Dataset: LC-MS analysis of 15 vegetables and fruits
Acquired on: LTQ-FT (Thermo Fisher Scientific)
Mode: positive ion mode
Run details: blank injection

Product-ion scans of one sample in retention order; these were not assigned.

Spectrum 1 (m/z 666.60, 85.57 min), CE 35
#Mass,RelativeIntensity %
650.16,13
649.46,100
631.88,17
628.90,7
620.66,7
607.24,20
597.16,7
582.98,13
566.51,10
565.40,18
519.23,10
504.39,11
467.08,10
449.33,9
433.50,6
414.32,10
401.37,6
363.09,7
327.28,8
317.45,5
311.33,6
219.12,8

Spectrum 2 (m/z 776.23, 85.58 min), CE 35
#Mass,RelativeIntensity %
759.53,9
757.65,28
747.73,8
740.74,67
740.10,26
735.31,17
717.72,15
717.07,9
704.02,9
686.06,9
673.40,12
521.14,8
518.86,16
502.91,100
445.09,8
429.11,32
381.92,9
371.01,31
355.15,18
296.95,10
281.10,70
267.09,9

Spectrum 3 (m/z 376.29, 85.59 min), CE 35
#Mass,RelativeIntensity %
366.78,10
358.87,57
358.09,38
345.66,7
341.24,100
339.90,16
338.63,11
335.35,11
333.21,6
332.23,9
331.39,6
327.54,8
326.77,16
313.10,10
308.35,41
305.48,21
295.01,6
276.97,7
265.36,8
207.15,6
163.06,6
157.01,10

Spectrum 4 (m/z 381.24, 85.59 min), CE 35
#Mass,RelativeIntensity %
371.73,2
364.18,4
363.20,100
353.39,2
350.15,1
345.25,4
339.80,4
337.47,5
335.19,3
323.21,2
321.14,2
319.25,2
310.87,3
308.42,43
293.23,4
291.13,3
281.34,2
263.07,2
253.23,2
237.08,2
223.20,2
208.95,2

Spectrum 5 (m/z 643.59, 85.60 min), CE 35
#Mass,RelativeIntensity %
635.03,15
627.96,30
627.32,39
626.50,100
612.74,49
608.89,35
599.80,72
595.14,38
577.08,17
517.38,46
469.06,29
417.14,30
415.33,22
411.31,21
384.18,20
365.27,17
337.51,50
336.35,41
335.43,20
309.27,38
252.95,21
245.17,20

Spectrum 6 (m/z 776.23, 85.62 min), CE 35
#Mass,RelativeIntensity %
759.35,13
757.80,26
740.54,100
673.70,7
670.95,8
661.77,10
629.60,8
518.76,8
502.80,69
445.02,20
439.55,7
429.05,31
399.35,7
370.83,50
355.16,20
340.91,12
303.40,7
298.39,10
296.98,21
293.17,7
281.15,56
267.06,22

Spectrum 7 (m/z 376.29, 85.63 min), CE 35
#Mass,RelativeIntensity %
375.98,23
358.96,65
358.07,54
348.50,11
345.22,40
341.11,100
334.22,16
333.40,12
332.08,14
327.12,51
317.17,15
312.08,14
310.41,14
309.24,11
306.40,12
305.40,27
274.71,12
269.30,14
251.18,14
160.21,9
151.95,9
139.95,10

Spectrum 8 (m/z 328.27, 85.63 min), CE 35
#Mass,RelativeIntensity %
328.09,1
311.08,2
310.16,100
300.25,2
297.19,4
292.29,4
282.26,14
281.01,1
279.17,2
250.29,7
249.49,2
248.44,2
228.10,3
214.09,5
212.97,2
156.06,1
155.10,1
144.09,3
129.97,2
129.03,3
111.84,2
111.00,2

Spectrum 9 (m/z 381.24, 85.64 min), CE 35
#Mass,RelativeIntensity %
371.91,5
370.39,2
364.22,5
363.14,100
353.28,4
339.90,2
338.96,1
336.87,3
335.26,1
323.14,4
321.16,2
308.35,41
297.25,1
293.18,1
281.00,2
279.25,1
268.58,1
252.20,1
237.11,3
181.18,1
145.06,1
123.01,2

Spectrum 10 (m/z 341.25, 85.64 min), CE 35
#Mass,RelativeIntensity %
333.38,1
325.17,1
324.20,100
311.16,1
306.19,4
301.07,2
300.35,3
296.19,3
293.22,3
248.32,4
247.15,2
246.14,3
245.19,1
232.15,3
231.16,3
175.50,1
174.00,2
150.27,1
136.00,3
135.04,3
122.07,1
120.93,3

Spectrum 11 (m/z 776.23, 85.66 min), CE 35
#Mass,RelativeIntensity %
757.57,15
740.72,100
739.99,31
716.20,8
592.72,7
549.93,8
518.98,8
502.94,49
494.58,10
429.05,48
392.07,7
370.92,19
355.15,16
341.14,19
328.35,8
325.04,16
296.99,20
281.09,77
275.31,11
267.04,21
251.07,8
249.00,9

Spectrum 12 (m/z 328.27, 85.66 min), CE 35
#Mass,RelativeIntensity %
328.15,2
311.05,3
310.16,100
300.25,2
292.25,5
286.42,2
282.29,6
281.59,1
279.34,2
250.15,6
249.10,2
228.04,3
227.22,2
214.18,4
213.32,3
184.16,2
155.12,3
143.98,3
129.87,2
128.98,2
110.99,2
96.91,1

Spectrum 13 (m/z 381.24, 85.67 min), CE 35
#Mass,RelativeIntensity %
372.31,3
364.22,2
363.19,100
353.36,1
345.26,5
339.91,4
337.46,2
335.31,2
332.94,2
323.23,2
321.38,5
309.45,1
308.28,44
275.33,1
273.78,2
253.16,1
251.14,2
209.09,2
195.12,2
192.90,2
137.07,3
122.93,2

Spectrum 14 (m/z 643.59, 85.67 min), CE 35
#Mass,RelativeIntensity %
627.10,75
626.31,100
612.94,32
609.52,39
608.05,31
600.95,24
599.82,19
595.24,17
589.14,19
583.67,22
573.40,18
543.43,23
488.16,26
459.18,32
415.07,21
413.22,18
391.34,22
349.11,36
337.40,34
336.68,53
335.21,53
307.00,27

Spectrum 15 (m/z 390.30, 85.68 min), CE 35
#Mass,RelativeIntensity %
373.35,2
372.38,11
358.98,5
355.18,3
354.31,1
341.19,100
327.26,1
323.13,2
313.71,1
312.42,1

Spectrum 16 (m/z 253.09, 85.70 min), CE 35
#Mass,RelativeIntensity %
253.04,53
239.00,5
237.97,20
235.08,25
225.10,18
217.16,8
211.15,7
196.91,11
194.87,8
192.90,5
185.02,4
179.03,3
176.76,2
174.98,4
169.04,5
167.00,4
154.92,2
152.97,4
151.98,3
150.85,100
146.97,3
128.97,10

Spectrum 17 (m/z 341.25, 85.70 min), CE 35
#Mass,RelativeIntensity %
334.19,1
325.18,100
314.33,1
307.23,6
301.37,2
273.14,1
249.30,1
247.23,2
183.10,1
174.98,1
135.02,2
122.97,1
110.90,2
108.96,2

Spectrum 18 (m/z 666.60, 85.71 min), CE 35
#Mass,RelativeIntensity %
649.00,29
648.20,100
634.82,19
630.90,9
630.18,13
623.23,5
620.51,6
607.65,5
607.04,13
606.12,6
603.29,9
557.45,10
555.84,15
475.60,5
473.99,6
414.40,13
405.90,25
361.12,9
339.05,5
334.34,9
325.45,8
282.81,6

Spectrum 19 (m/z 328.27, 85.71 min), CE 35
#Mass,RelativeIntensity %
328.14,2
311.24,3
310.18,100
300.29,3
297.22,2
292.24,5
282.15,8
279.27,2
250.16,7
232.06,2
228.17,4
226.95,2
214.13,5
213.12,2
200.05,2
186.03,2
184.03,2
143.91,2
142.97,2
129.88,3
128.89,3
108.99,2

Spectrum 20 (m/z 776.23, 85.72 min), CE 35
#Mass,RelativeIntensity %
759.58,43
754.96,23
742.61,100
693.47,17
657.17,18
549.42,15
520.87,15
514.49,16
505.36,32
504.71,54
503.89,29
444.77,19
431.12,42
429.18,22
371.20,16
357.09,35
356.11,18
355.02,16
343.01,16
341.56,33
327.18,22
281.00,52

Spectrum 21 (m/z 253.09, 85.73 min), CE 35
#Mass,RelativeIntensity %
253.13,44
238.17,14
235.12,28
225.18,16
217.20,4
211.05,8
198.10,3
197.06,10
195.06,6
179.06,3
174.90,5
169.95,3
169.06,4
166.99,4
154.99,3
152.95,3
151.87,3
150.93,100
129.00,15
123.01,4
110.85,3
94.91,3

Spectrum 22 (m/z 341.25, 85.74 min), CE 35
#Mass,RelativeIntensity %
325.21,100
315.40,1
307.25,8
301.20,3
272.98,1
249.17,3
247.29,4
240.15,2
175.10,1
169.11,2
163.24,1
136.96,2
123.08,2
108.94,2

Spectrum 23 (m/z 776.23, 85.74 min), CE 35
#Mass,RelativeIntensity %
771.32,54
759.56,40
758.29,23
741.87,100
741.24,63
555.57,29
545.70,71
531.45,30
504.13,94
502.98,53
453.20,22
446.30,24
430.03,39
416.19,36
371.98,24
370.94,46
355.30,26
296.72,59
282.14,56
281.03,85
267.02,59
264.77,41

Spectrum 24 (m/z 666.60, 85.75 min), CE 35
#Mass,RelativeIntensity %
649.55,63
648.61,100
632.07,36
630.14,48
620.18,54
608.61,38
599.47,55
592.05,30
587.65,20
563.29,20
539.16,38
538.10,20
536.34,30
509.14,22
458.31,23
396.10,21
394.66,29
381.76,33
347.35,29
333.53,23
313.06,53
277.17,25

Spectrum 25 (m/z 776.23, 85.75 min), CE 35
#Mass,RelativeIntensity %
760.64,21
759.74,61
742.65,53
736.85,21
719.44,22
699.02,37
520.84,45
504.98,40
502.98,50
444.72,20
413.90,22
388.65,22
372.33,26
370.97,84
356.15,22
355.30,24
283.07,100
282.16,39
280.94,58
266.57,20
250.78,26
222.92,32

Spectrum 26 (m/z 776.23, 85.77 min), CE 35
#Mass,RelativeIntensity %
758.87,26
757.59,8
742.07,21
741.39,100
735.75,12
721.66,15
715.45,17
670.01,9
656.13,14
629.03,7
504.12,9
446.14,11
444.94,10
430.03,8
371.95,7
371.13,21
358.58,18
356.02,13
354.95,15
340.85,28
282.00,14
281.05,36

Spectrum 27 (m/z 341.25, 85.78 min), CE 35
#Mass,RelativeIntensity %
325.16,100
311.29,1
307.26,9
301.23,1
297.29,1
255.08,1
247.21,2
185.12,1
174.99,1
171.11,1
151.00,1
130.93,1
120.94,1
108.93,2

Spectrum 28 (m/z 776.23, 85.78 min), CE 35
#Mass,RelativeIntensity %
760.53,29
759.44,71
746.68,44
742.62,79
741.83,61
719.53,46
717.42,27
711.18,26
508.99,25
504.98,83
504.16,100
503.07,33
485.15,31
430.99,48
429.73,24
370.90,58
357.06,33
355.08,42
282.98,62
281.04,97
269.11,33
267.08,24

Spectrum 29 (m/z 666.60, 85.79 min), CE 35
#Mass,RelativeIntensity %
651.22,30
649.65,20
648.70,13
648.01,100
631.33,21
628.28,15
620.84,39
617.33,24
584.86,11
560.55,10
528.91,33
503.56,12
491.36,15
477.92,14
441.49,10
415.24,12
405.40,17
397.01,13
393.95,13
307.34,13
236.98,12
217.14,10

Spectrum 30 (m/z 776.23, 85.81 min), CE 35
#Mass,RelativeIntensity %
759.23,20
750.68,15
741.80,100
717.75,11
673.49,11
650.88,14
619.61,17
549.22,10
504.22,28
503.25,16
444.92,13
430.09,34
429.02,18
371.80,19
370.75,12
340.95,23
324.95,18
282.08,39
281.07,18
267.96,11
265.97,12
250.96,27

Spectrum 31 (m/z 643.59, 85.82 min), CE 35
#Mass,RelativeIntensity %
626.43,34
625.21,43
606.34,16
603.72,9
599.27,15
597.32,27
583.41,15
578.92,14
569.32,12
559.92,8
502.89,10
494.34,12
426.09,9
415.46,13
391.00,13
336.82,33
335.42,100
325.32,11
307.07,9
273.29,10
225.21,11
182.31,13

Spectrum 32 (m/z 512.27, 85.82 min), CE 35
#Mass,RelativeIntensity %
495.22,60
494.24,100
484.53,19
481.34,12
471.06,17
469.10,12
466.36,17
463.20,16
458.64,12
438.29,14
414.52,19
398.37,9
384.02,11
381.36,16
375.11,11
356.33,35
341.16,17
336.97,20
330.45,9
298.52,11
242.05,15
213.05,13

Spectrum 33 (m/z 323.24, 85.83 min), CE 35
#Mass,RelativeIntensity %
305.22,38
287.03,7
281.31,6
277.18,14
268.18,100
267.13,8
263.09,6
253.25,7
247.23,9
245.28,8
209.09,5
197.12,5
182.98,11
168.89,14
149.07,10
143.08,6
134.91,6
130.91,5
128.99,6
121.01,8
108.89,6
105.06,6

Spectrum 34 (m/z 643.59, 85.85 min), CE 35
#Mass,RelativeIntensity %
643.82,59
633.96,14
626.31,90
625.44,100
618.63,20
608.06,34
602.19,24
558.19,14
545.29,13
501.23,21
451.56,23
411.24,15
375.38,20
358.77,17
336.31,52
335.24,60
282.15,15
265.10,20
250.90,20
249.08,16
221.11,19
211.16,22

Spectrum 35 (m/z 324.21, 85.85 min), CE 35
#Mass,RelativeIntensity %
306.19,1
268.20,100
247.25,1
211.99,5

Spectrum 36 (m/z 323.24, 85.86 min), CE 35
#Mass,RelativeIntensity %
305.20,46
295.28,7
287.19,5
277.08,9
268.22,100
247.16,11
245.15,12
239.21,5
227.11,7
212.09,6
194.95,8
183.05,9
180.83,5
169.06,9
156.97,7
149.01,7
147.05,8
135.01,8
120.83,6
118.87,6
106.96,8
104.89,5

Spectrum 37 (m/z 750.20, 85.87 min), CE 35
#Mass,RelativeIntensity %
749.80,65
732.55,100
731.20,28
726.94,47
720.49,57
705.38,40
703.91,36
701.63,34
691.22,51
683.69,41
677.80,98
676.19,33
673.39,49
662.21,33
573.63,45
536.29,33
534.29,78
521.17,37
514.25,66
501.29,48
449.17,48
401.18,29

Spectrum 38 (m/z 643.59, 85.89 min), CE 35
#Mass,RelativeIntensity %
643.58,44
626.47,14
625.32,85
601.28,16
597.35,41
593.67,16
567.42,16
513.14,18
503.12,12
441.32,17
432.84,14
397.16,15
372.01,11
363.37,13
359.11,23
336.35,24
335.33,100
323.28,9
309.38,23
308.44,24
268.91,12
193.07,11

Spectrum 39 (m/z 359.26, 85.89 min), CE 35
#Mass,RelativeIntensity %
350.24,2
345.20,1
344.25,3
341.27,100
327.89,4
325.28,1
323.26,4
318.17,2
315.21,5
313.04,3
302.09,1
285.30,1
275.36,1
265.22,5
251.28,20
247.09,11
245.57,2
187.05,1
169.04,2
151.01,1
149.15,3
142.93,2

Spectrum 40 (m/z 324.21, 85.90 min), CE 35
#Mass,RelativeIntensity %
306.32,2
268.10,100
212.12,4

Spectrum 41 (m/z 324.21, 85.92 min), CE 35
#Mass,RelativeIntensity %
306.23,1
268.10,100
211.98,3

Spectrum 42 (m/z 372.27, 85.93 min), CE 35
#Mass,RelativeIntensity %
362.94,3
356.11,9
355.26,4
354.25,16
340.46,1
337.17,2
329.10,1
326.05,100
314.38,1
303.03,1
298.05,2
283.24,3
280.17,43
245.14,1
241.96,1

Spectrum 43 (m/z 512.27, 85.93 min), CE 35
#Mass,RelativeIntensity %
495.16,100
493.94,32
481.09,16
477.22,8
470.97,9
466.34,8
465.60,14
463.17,5
458.48,23
457.54,6
454.32,8
436.31,8
434.63,7
431.18,5
401.49,14
394.01,8
379.19,6
326.20,13
312.55,16
284.11,9
253.31,16
249.69,6

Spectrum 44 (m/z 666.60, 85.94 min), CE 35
#Mass,RelativeIntensity %
652.73,20
649.45,100
648.51,17
631.24,40
629.20,16
626.89,19
621.29,15
607.46,21
605.44,17
593.34,20
571.48,19
511.38,11
468.09,10
430.33,11
378.86,15
363.60,9
349.36,13
315.19,16
309.45,13
301.33,17
249.22,26
232.67,17

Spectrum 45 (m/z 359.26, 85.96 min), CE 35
#Mass,RelativeIntensity %
359.63,2
350.33,1
344.00,3
341.20,100
330.99,1
328.13,2
323.22,8
315.03,3
287.26,2
281.01,1
275.16,2
265.32,4
264.71,1
251.26,22
247.28,3
233.15,2
191.10,1
188.69,2
147.02,2
132.99,1
126.90,1
121.01,1

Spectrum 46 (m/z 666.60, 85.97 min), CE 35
#Mass,RelativeIntensity %
649.28,100
632.27,10
631.25,9
626.23,10
621.09,7
607.42,15
605.26,8
594.97,7
565.16,10
511.32,15
501.14,7
471.60,9
461.51,7
443.64,16
421.33,9
419.50,7
383.25,7
371.36,7
368.05,15
271.35,9
249.78,7
225.02,9

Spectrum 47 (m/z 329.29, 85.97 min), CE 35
#Mass,RelativeIntensity %
328.94,4
311.16,100
297.08,6
295.10,4
293.13,3
287.69,7
283.30,8
266.88,2
255.09,4
252.91,13
250.99,8
249.15,3
241.04,3
239.15,2
229.08,3
214.89,4
186.96,4
179.10,2
156.93,3
133.00,2
122.85,3
97.05,3

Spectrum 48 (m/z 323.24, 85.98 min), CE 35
#Mass,RelativeIntensity %
308.17,5
305.19,36
295.28,9
287.24,8
277.11,6
268.05,100
265.25,5
263.24,8
247.18,7
245.25,5
209.14,5
197.06,6
195.16,6
185.15,5
183.00,12
169.00,8
163.11,6
156.85,5
148.98,5
137.05,8
135.02,5
120.86,8

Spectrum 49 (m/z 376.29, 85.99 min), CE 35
#Mass,RelativeIntensity %
376.32,11
359.19,67
358.24,100
353.97,13
348.14,16
345.28,10
341.36,67
340.75,31
335.25,12
334.11,11
327.09,24
319.62,10
317.17,13
309.17,13
308.32,12
305.39,11
288.10,11
265.21,10
255.47,13
179.35,9
147.21,15
134.95,10

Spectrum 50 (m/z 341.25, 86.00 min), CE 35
#Mass,RelativeIntensity %
333.32,2
324.24,100
323.11,2
314.13,1
310.84,3
306.23,4
300.88,2
300.12,2
293.21,5
248.19,7
246.01,2
232.10,2
231.16,2
198.17,2
173.02,2
158.85,2
150.12,1
149.03,2
135.98,4
134.95,5
121.98,1
121.03,2

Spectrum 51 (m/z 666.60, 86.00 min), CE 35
#Mass,RelativeIntensity %
650.52,30
649.55,100
648.73,11
637.25,12
632.17,13
629.87,15
626.02,20
623.24,35
607.29,23
604.15,11
595.74,11
569.86,12
537.42,10
512.40,10
475.24,9
473.25,12
417.37,17
412.97,13
401.16,12
323.72,14
310.88,12
282.19,9

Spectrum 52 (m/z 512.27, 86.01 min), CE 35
#Mass,RelativeIntensity %
494.96,100
494.10,41
490.66,16
489.65,15
482.42,7
481.40,17
477.23,11
476.47,9
471.70,11
467.14,28
457.62,11
448.61,8
435.12,17
400.52,16
399.42,7
355.06,8
315.61,12
301.20,8
299.56,12
297.32,12
287.03,8
230.10,7

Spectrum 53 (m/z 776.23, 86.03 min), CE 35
#Mass,RelativeIntensity %
757.68,16
748.58,9
744.54,7
740.74,91
740.00,24
724.42,16
659.87,11
603.40,11
600.04,15
561.20,9
518.74,8
512.51,10
502.95,73
444.60,8
428.92,43
370.89,17
355.19,19
341.08,33
282.89,8
281.02,100
266.94,15
265.05,15

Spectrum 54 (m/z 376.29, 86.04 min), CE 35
#Mass,RelativeIntensity %
366.69,13
358.98,46
358.34,100
341.24,88
335.67,18
335.06,10
331.11,13
327.22,11
313.16,12
308.41,28
306.22,15
305.24,45
302.57,11
286.65,7
278.09,8
271.92,8
267.14,15
241.11,8
212.28,10
180.88,7
178.95,9
122.81,10

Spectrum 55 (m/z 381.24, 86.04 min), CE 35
#Mass,RelativeIntensity %
364.18,4
363.19,100
353.30,3
350.59,1
345.21,1
337.97,1
336.80,5
335.32,2
334.71,1
323.33,4
308.27,42
303.10,2
295.25,1
294.13,1
281.03,2
279.14,1
271.32,1
269.16,2
253.16,1
234.85,2
220.87,1
219.11,2

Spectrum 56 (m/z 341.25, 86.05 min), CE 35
#Mass,RelativeIntensity %
325.12,3
324.23,100
311.10,2
306.25,4
300.17,2
296.10,2
293.06,2
260.21,2
248.21,7
247.20,4
246.24,2
245.08,2
232.10,2
231.14,3
150.01,2
136.08,2
135.16,5
134.52,3
123.05,2
121.96,2
120.97,5
108.97,3

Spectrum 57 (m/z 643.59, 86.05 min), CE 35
#Mass,RelativeIntensity %
627.17,87
626.22,97
613.32,66
610.46,39
609.45,81
604.23,22
601.60,23
599.21,100
592.84,31
586.46,21
573.41,58
514.99,38
488.67,24
392.10,73
370.43,46
356.08,22
342.06,35
336.46,59
335.36,64
315.06,48
308.43,29
284.99,27

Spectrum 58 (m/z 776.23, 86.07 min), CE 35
#Mass,RelativeIntensity %
762.48,6
757.58,8
740.52,100
739.48,14
732.57,11
724.35,8
518.87,7
508.31,7
502.99,49
444.88,33
429.09,53
415.14,14
370.98,27
355.10,29
341.04,9
324.84,7
298.87,6
296.86,10
281.09,68
266.97,8
265.08,9
249.98,9

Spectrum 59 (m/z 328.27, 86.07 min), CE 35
#Mass,RelativeIntensity %
327.97,2
311.10,4
310.19,100
297.21,3
292.25,3
282.25,10
279.09,2
250.22,4
249.08,3
230.05,2
228.14,5
227.22,2
214.18,3
213.20,2
184.08,2
155.96,2
143.90,2
143.06,2
130.81,2
129.92,3
128.76,4
110.89,2

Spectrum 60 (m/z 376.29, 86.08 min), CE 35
#Mass,RelativeIntensity %
367.38,6
359.29,39
358.30,56
354.51,8
353.13,5
345.23,7
341.11,100
334.42,12
330.70,20
327.06,14
319.23,12
312.98,9
308.41,16
305.23,26
276.04,6
272.14,7
211.06,5
210.03,6
209.01,8
195.19,8
181.11,6
123.08,8

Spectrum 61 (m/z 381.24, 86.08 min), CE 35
#Mass,RelativeIntensity %
372.09,2
364.19,2
363.21,100
353.38,2
345.12,2
339.89,5
337.26,2
335.17,8
327.39,2
323.05,2
308.32,45
293.11,3
289.40,1
287.30,2
267.07,2
255.04,1
236.85,1
235.08,1
209.31,1
195.03,1
192.73,2
123.07,1

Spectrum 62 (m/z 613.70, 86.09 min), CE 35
#Mass,RelativeIntensity %
595.47,100
590.14,18
581.55,20
569.64,16
568.34,15
555.28,15
553.48,38
455.11,46
439.10,14
415.36,22
414.75,18
397.21,25
365.34,30
350.90,28
349.55,33
323.21,23
311.33,14
308.60,30
307.37,58
306.39,33
305.34,38
249.32,17

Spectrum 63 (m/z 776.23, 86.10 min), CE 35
#Mass,RelativeIntensity %
776.02,16
757.47,13
752.48,10
751.68,9
744.23,13
740.71,100
740.06,26
731.39,15
518.88,12
503.01,86
444.91,16
428.99,38
371.06,45
354.96,37
351.46,9
340.86,39
321.37,13
296.92,11
281.06,57
265.15,15
251.13,13
248.92,12
